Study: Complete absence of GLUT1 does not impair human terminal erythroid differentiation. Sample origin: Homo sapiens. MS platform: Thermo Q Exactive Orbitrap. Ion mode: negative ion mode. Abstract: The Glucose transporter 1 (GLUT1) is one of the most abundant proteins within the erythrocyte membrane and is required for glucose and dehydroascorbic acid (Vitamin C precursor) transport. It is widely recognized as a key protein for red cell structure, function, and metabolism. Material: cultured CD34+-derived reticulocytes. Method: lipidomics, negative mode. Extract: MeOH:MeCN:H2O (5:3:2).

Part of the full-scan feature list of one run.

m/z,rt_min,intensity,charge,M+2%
136.0392,1.11,1.3e4,-,-
238.8699,1.11,1.3e4,-,-
273.1353,1.11,1.2e4,-,-
287.1511,1.11,9.3e3,-,-
526.2229,1.11,7.5e4,1,-
171.0766,1.11,1.6e4,-,-
193.1591,1.11,1.4e4,-,-
221.0815,1.11,1.4e4,-,-
167.0897,1.11,1.0e4,-,-
417.2284,1.12,7.5e4,1,-
251.1651,1.12,2.1e4,-,-
218.0935,1.12,1.2e4,-,-
198.1243,1.12,1.1e4,-,-
235.1449,1.12,1.0e4,-,-
301.1212,1.12,5.3e4,-,-
307.1552,1.12,4.3e4,-,-
207.1384,1.12,3.9e4,-,-
241.1556,1.12,1.3e4,-,-
174.0011,1.12,1.1e4,-,-
160.0969,1.12,9.8e3,-,-
976.4856,1.13,1.6e4,-,-
1177.1791,1.13,1.5e4,-,-
216.1138,1.13,1.0e4,-,-
175.0616,1.13,9.8e3,-,-
139.0753,1.13,8.8e3,-,-
362.9699,1.14,8.6e4,-,-
167.1181,1.14,1.1e4,-,-
296.9781,1.15,1.6e4,-,-
242.0053,1.15,1.2e4,-,-
132.9222,1.15,1.2e4,-,-
243.1348,1.15,1.1e4,-,-
164.0707,1.15,1.4e4,-,-
241.1083,1.15,1.2e4,-,-
260.1406,1.15,1.1e4,-,-
184.1084,1.15,1.1e4,-,-
227.1076,1.16,1.9e4,-,-
235.1701,1.16,1.7e4,-,-
168.9885,1.16,1.4e4,-,-
252.1354,1.16,1.3e4,-,-
213.1128,1.16,1.3e4,-,-
238.1559,1.16,1.2e4,-,-
128.0704,1.16,1.0e4,-,-
234.1578,1.16,1.0e4,-,-
231.1429,1.16,9.5e3,-,-
297.1709,1.16,2.9e4,-,-
253.1556,1.16,1.1e4,-,-
569.1723,1.17,5.4e4,1,-
669.4013,1.17,3.1e4,1,-
327.1351,1.17,1.9e4,-,-
469.2443,1.17,1.6e4,-,-
631.1759,1.17,1.1e4,-,-
201.0769,1.17,9.6e3,-,-
1227.3388,1.18,1.3e5,1,35
267.1140,1.18,6.2e4,-,-
614.1733,1.18,5.2e4,1,-
695.1690,1.18,3.0e4,1,-
711.1429,1.18,2.1e4,-,-
255.1003,1.18,1.7e4,-,-
240.8706,1.18,1.5e4,-,-
817.1567,1.18,1.4e4,-,-
171.9460,1.18,1.2e4,-,-
132.8990,1.18,1.1e4,-,-
160.9344,1.18,3.6e4,-,-
334.0830,1.18,2.0e4,-,-
601.1659,1.18,1.7e4,-,-
876.1463,1.18,1.7e4,-,-
315.1130,1.18,1.5e4,-,-
201.1490,1.18,1.1e4,-,-
184.9849,1.18,8.1e3,-,-
241.1807,1.19,8.7e4,1,-
299.1351,1.19,1.8e4,-,-
333.0856,1.19,1.7e4,-,-
200.1286,1.19,1.4e4,-,-
143.0814,1.19,1.3e4,-,-
226.1195,1.19,1.3e4,-,-
206.1293,1.19,1.1e4,-,-
211.0973,1.20,1.6e4,-,-
490.2295,1.20,1.5e4,-,-
264.1354,1.20,1.1e4,-,-
224.0316,1.20,1.1e4,-,-
162.9389,1.21,3.0e4,-,-
298.0467,1.21,1.4e4,-,-
203.0288,1.21,2.6e4,-,-
251.0597,1.21,1.5e4,-,-
305.1759,1.21,1.4e4,-,-
487.2550,1.21,1.3e4,-,-
223.0819,1.21,1.2e4,-,-
219.1750,1.22,1.3e5,1,-
178.0866,1.22,1.0e4,-,-
160.9728,1.22,8.6e3,-,-
213.0553,1.23,2.5e4,-,-
219.0067,1.23,1.9e4,-,-
237.8711,1.23,9.9e3,-,-
182.9495,1.23,9.7e3,-,-
146.0236,1.23,1.4e4,-,-
179.1011,1.23,1.0e4,-,-
194.0816,1.23,9.6e3,-,-
277.1446,1.24,1.2e4,-,-
235.9638,1.24,1.0e4,-,-
417.2279,1.24,1.0e4,-,-
353.1973,1.24,9.1e3,-,-
139.0753,1.24,8.9e3,-,-
231.1429,1.24,8.8e3,-,-
216.9939,1.25,9.9e3,-,-
159.9778,1.25,8.8e3,-,-
201.0172,1.25,7.5e3,-,-
409.2233,1.25,5.6e4,-,-
238.9479,1.25,9.4e3,-,-
201.0346,1.25,8.3e3,-,-
267.1140,1.26,1.0e5,1,-
275.1655,1.26,7.0e4,1,-
506.2242,1.26,1.7e4,-,-
305.1976,1.26,1.0e4,-,-
253.1444,1.26,9.4e3,-,-
283.1917,1.27,3.3e4,-,-
265.1445,1.27,1.4e4,-,-
269.1314,1.27,2.3e4,-,-
209.1541,1.27,1.9e4,-,-
143.9903,1.27,1.9e4,-,-
485.2546,1.27,1.7e4,-,-
179.1069,1.27,1.6e4,-,-
269.1760,1.27,9.5e3,-,-
483.1516,1.27,9.4e3,-,-
183.0657,1.27,7.8e3,-,-
285.2072,1.28,5.8e4,-,-
222.0768,1.28,2.2e4,-,-
265.1808,1.28,2.0e4,-,-
417.1556,1.28,1.9e4,-,-
364.2131,1.28,1.7e4,-,-
281.1758,1.28,1.6e4,-,-
179.0705,1.28,1.6e4,-,-
610.3362,1.28,1.4e4,-,-
181.1226,1.28,1.0e4,-,-
245.1398,1.28,9.4e3,-,-
225.1129,1.28,9.1e3,-,-
373.1422,1.29,4.4e4,-,-
375.1394,1.29,1.9e4,-,-
204.0258,1.29,1.6e4,-,-
237.9732,1.29,1.6e4,-,-
241.0718,1.29,1.5e4,-,-
287.1511,1.29,8.6e3,-,-
229.9296,1.29,7.9e3,-,-
440.2652,1.30,2.3e4,-,-
279.1601,1.30,1.9e4,-,-
331.1529,1.30,1.4e4,-,-
181.0862,1.30,1.2e4,-,-
314.0781,1.30,1.2e4,-,-
216.1138,1.30,9.1e3,-,-
205.1592,1.30,2.4e4,-,-
745.1396,1.30,1.4e4,-,-
242.1396,1.30,1.0e4,-,-
167.0704,1.31,2.6e4,-,-
366.2648,1.31,1.0e4,-,-
251.1400,1.31,8.6e3,-,-
166.0626,1.32,9.1e4,-,-
151.0390,1.32,4.2e4,-,-
243.1964,1.32,3.6e4,-,-
417.2280,1.32,2.6e4,-,-
245.1504,1.32,1.6e4,-,-
174.9538,1.32,1.4e4,-,-
202.1078,1.32,1.4e4,-,-
210.1130,1.32,1.3e4,-,-
216.9917,1.32,1.2e4,-,-
235.9609,1.32,1.2e4,-,-
218.9580,1.32,1.1e4,-,-
201.0765,1.32,1.0e4,-,-
243.1348,1.32,9.7e3,-,-
475.2008,1.32,1.2e5,1,-
448.3068,1.32,2.7e4,-,-
198.0767,1.32,9.3e3,-,-
165.0183,1.32,8.9e3,-,-
427.2337,1.33,1.5e5,1,-
487.2550,1.33,1.1e5,1,-
490.2296,1.33,5.5e4,-,-
281.1508,1.33,1.0e4,-,-
255.2277,1.34,1.7e4,-,-
213.9079,1.34,1.3e4,-,-
243.1600,1.35,9.0e4,1,-
219.1386,1.35,1.6e4,-,-
393.2285,1.35,1.5e4,-,-
495.2602,1.35,1.3e5,1,-
311.1866,1.35,6.9e4,-,-
267.1965,1.35,1.6e4,-,-
395.2436,1.35,1.4e4,-,-
162.0187,1.35,1.2e4,-,-
207.8779,1.35,1.0e4,-,-
349.2022,1.36,5.6e4,1,-
251.1651,1.36,1.4e4,-,-
393.9626,1.36,1.3e4,-,-
235.9638,1.36,1.2e4,-,-
269.1760,1.36,1.1e4,-,-
811.5336,1.36,1.0e4,-,-
447.1345,1.37,7.3e4,1,-
383.2076,1.37,3.5e4,-,-
281.1758,1.37,1.5e4,-,-
197.0814,1.37,1.0e4,-,-
132.9222,1.37,9.2e3,-,-
275.1655,1.37,1.3e5,1,-
259.1371,1.37,4.6e4,1,-
215.1648,1.37,2.5e4,-,-
